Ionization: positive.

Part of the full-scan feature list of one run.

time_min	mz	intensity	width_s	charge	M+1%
16.78	600.536	2.3e1	6	-	-
16.78	570.590	1.8e1	4	-	-
16.79	604.583	5.2e1	7	-	-
16.79	588.543	3.5e1	15	-	-
16.79	568.572	4.8e1	3	-	-
16.79	646.609	3.9e1	10	-	-
16.79	630.590	3.8e1	5	-	-
16.79	609.603	3.6e1	6	-	-
16.79	628.574	2.6e1	3	-	-
16.79	649.626	2.4e1	6	-	-
16.79	129.987	1.7e1	10	-	-
16.79	649.444	1.3e1	4	-	-
16.80	550.526	4.8e1	7	-	-
16.80	536.517	3.8e1	3	-	-
16.80	678.678	3.2e1	9	-	-
16.80	512.497	3.0e1	6	-	-
16.80	494.458	2.8e1	7	-	-
16.80	341.270	1.6e1	4	-	-
16.80	530.462	1.6e1	5	-	-
16.80	708.487	1.3e1	4	-	-
16.81	562.520	4.6e1	5	-	-
16.81	660.639	4.0e1	5	-	-
16.81	473.338	2.4e1	5	-	-
16.81	517.434	1.8e1	4	-	-
16.81	563.538	1.8e1	4	-	-
16.81	170.098	1.5e1	7	-	-
16.81	691.502	1.4e1	4	-	-
16.81	124.085	1.2e1	7	-	-
16.82	217.104	2.9e1	7	-	-
16.82	485.395	1.5e1	7	-	-
16.83	664.656	4.2e1	3	-	-
16.83	392.288	4.1e1	7	-	-
16.83	607.587	3.3e1	7	-	-
16.83	539.528	2.9e1	6	-	-
16.83	631.590	2.4e1	8	-	-
16.83	617.557	2.1e1	5	-	-
16.83	675.667	1.7e1	5	-	-
16.84	646.626	5.1e1	4	-	-
16.84	616.572	4.7e1	7	-	-
16.84	536.510	4.3e1	10	-	-
16.84	644.601	3.5e1	7	-	-
16.84	577.553	3.1e1	6	-	-
16.84	555.560	2.5e1	4	-	-
16.84	537.525	2.2e1	5	-	-
16.84	498.493	2.1e1	3	-	-
16.84	136.019	1.4e1	16	-	-
16.84	540.157	5.8e1	4	-	-
16.84	580.582	5.6e1	4	-	-
16.84	579.559	3.3e1	6	-	-
16.84	558.503	2.1e1	5	-	-
16.84	560.082	1.4e1	4	-	-
16.84	750.523	1.3e1	4	-	-
16.85	519.134	5.5e1	6	-	-
16.85	596.604	5.2e1	12	-	-
16.85	622.615	4.8e1	5	-	-
16.85	401.289	4.2e1	22	-	-
16.85	544.128	2.8e1	3	-	-
16.85	545.111	2.5e1	3	-	-
16.85	438.380	2.1e1	4	-	-
16.85	484.385	1.3e1	4	-	-
16.86	566.556	5.9e1	20	-	-
16.86	552.173	5.8e1	6	1	36
16.86	632.598	5.5e1	11	-	-
16.86	338.336	5.1e1	9	-	-
16.86	273.169	2.8e1	9	-	-
16.86	656.613	2.2e1	5	-	-
16.87	445.302	3.0e1	4	-	-
16.87	597.625	2.7e1	7	-	-
16.87	642.570	2.6e1	7	-	-
16.87	663.651	2.2e1	6	-	-
16.87	358.268	1.4e1	4	-	-
16.88	538.532	4.8e1	5	-	-
16.88	559.090	4.0e1	6	-	-
16.88	572.500	2.4e1	4	-	-
16.88	692.691	2.0e1	4	-	-
16.88	513.526	1.1e1	4	-	-
16.89	526.524	3.2e1	16	-	-
16.89	684.639	2.5e1	5	-	-
16.89	652.641	2.4e1	5	-	-
16.89	415.287	2.3e1	4	-	-
16.89	647.621	2.2e1	10	-	-
16.89	763.522	2.1e1	4	-	-
16.89	708.496	1.5e1	3	-	-
16.89	143.958	1.2e1	6	-	-
16.90	552.543	5.3e1	8	1	48
16.90	576.542	4.2e1	4	-	-
16.90	607.596	3.9e1	4	-	-
16.90	672.617	3.0e1	6	-	-
16.90	532.467	2.3e1	6	-	-
16.90	102.085	2.3e1	8	-	-
16.90	547.483	2.2e1	4	-	-
16.90	538.522	4.7e1	8	-	-
16.90	662.658	3.4e1	4	-	-
16.90	546.490	2.5e1	15	-	-
16.90	570.593	2.2e1	4	-	-
16.91	540.545	4.4e1	6	-	-
16.91	638.631	4.0e1	9	-	-
16.91	313.229	3.6e1	7	-	-
16.91	385.284	3.4e1	4	-	-
16.91	510.496	2.9e1	4	-	-
16.91	589.541	2.6e1	4	-	-
16.91	103.955	2.4e1	7	-	-
16.91	519.460	2.2e1	6	-	-
16.91	621.444	1.6e1	6	-	-
16.91	764.523	1.3e1	3	-	-
16.92	621.597	2.8e1	4	-	-
16.92	690.686	2.8e1	5	-	-
16.92	525.526	1.8e1	5	-	-
16.92	544.481	1.7e1	6	-	-
16.93	560.502	3.3e1	3	-	-
16.93	537.514	3.0e1	6	-	-
16.93	567.567	2.9e1	5	-	-
16.93	586.522	2.5e1	7	-	-
16.93	609.618	2.5e1	3	-	-
16.93	339.350	1.8e1	5	-	-
16.93	250.181	1.2e1	4	-	-
16.93	528.535	1.2e1	4	-	-
16.94	550.517	5.2e1	8	-	-
16.94	664.670	4.0e1	6	-	-
16.94	691.502	2.1e1	5	-	-
16.94	542.563	1.9e1	6	-	-
16.94	523.488	1.9e1	3	-	-
16.94	504.453	1.7e1	14	-	-
16.94	422.370	1.2e1	5	-	-
16.95	611.636	2.2e1	7	-	-
16.95	514.528	1.3e1	3	-	-
16.95	689.681	1.3e1	4	-	-
16.95	466.435	1.2e1	5	-	-
16.95	634.619	5.1e1	4	-	-
16.95	650.649	3.8e1	6	-	-
16.95	415.297	3.1e1	3	-	-
16.95	574.528	3.1e1	3	-	-
16.95	558.491	2.0e1	7	-	-
16.96	704.689	2.3e1	6	-	-
16.96	547.493	2.1e1	4	-	-
16.96	583.587	1.9e1	6	-	-
16.97	182.191	5.6e1	7	-	-
16.97	391.282	4.7e1	7	-	-
16.97	658.606	4.2e1	3	-	-
16.97	616.561	3.9e1	8	-	-
16.97	588.533	3.6e1	10	-	-
16.97	644.616	3.4e1	4	-	-
16.97	619.585	3.1e1	6	-	-
16.97	565.535	2.9e1	3	-	-
16.97	509.481	2.0e1	5	-	-
16.98	522.501	4.6e1	11	-	-
16.98	579.559	3.0e1	4	-	-
16.98	414.270	2.8e1	10	-	-
16.98	659.618	2.0e1	4	-	-
16.98	463.399	1.1e1	6	-	-
16.99	541.546	1.3e1	4	-	-
17.00	569.589	2.0e1	6	-	-
17.00	485.362	1.6e1	6	-	-
17.01	124.089	1.1e1	5	-	-
17.01	505.441	2.7e1	4	-	-
17.01	513.513	1.6e1	4	-	-
17.01	734.545	1.4e1	4	-	-
17.02	628.553	2.9e1	5	-	-
17.02	600.531	2.8e1	6	-	-
17.02	525.512	1.9e1	6	-	-
17.02	677.494	1.7e1	4	-	-
17.02	261.130	1.6e1	10	-	-
17.03	624.646	4.7e1	4	-	-
17.03	660.642	4.4e1	10	-	-
17.03	635.616	4.0e1	6	-	-
17.03	591.552	3.9e1	6	-	-
17.03	623.642	3.5e1	4	-	-
17.03	529.434	3.1e1	4	-	-
17.03	558.481	3.1e1	3	-	-
17.03	631.579	2.6e1	9	-	-
17.03	492.457	1.7e1	4	-	-
17.04	650.654	5.7e1	5	-	-
17.04	568.575	5.5e1	6	-	-
17.04	554.560	4.7e1	13	-	-
17.04	588.545	4.4e1	4	-	-
17.04	678.686	3.5e1	8	-	-
17.04	681.697	2.0e1	6	-	-
17.04	495.456	1.9e1	6	-	-
17.04	366.319	1.7e1	4	-	-
17.04	728.697	1.6e1	4	-	-
17.04	553.427	1.2e1	4	-	-
17.05	632.608	6.2e1	9	-	-
17.05	576.540	5.5e1	5	1	60
17.05	553.552	3.5e1	3	-	-
17.05	313.235	3.4e1	5	-	-
17.05	732.725	2.7e1	3	-	-
17.05	528.399	2.6e1	6	-	-
17.05	537.501	2.6e1	11	-	-
17.05	545.466	2.5e1	6	-	-
17.05	703.690	1.9e1	5	-	-
17.05	719.522	1.6e1	6	-	-
17.05	477.394	1.3e1	8	-	-
17.05	226.954	1.3e1	5	-	-
17.05	465.410	1.2e1	6	-	-
17.06	401.286	5.4e1	8	-	-
17.06	638.645	5.0e1	4	-	-
17.06	597.617	3.3e1	5	-	-
17.06	666.679	2.9e1	6	-	-
17.06	539.528	2.7e1	6	-	-
17.06	494.463	2.2e1	6	-	-
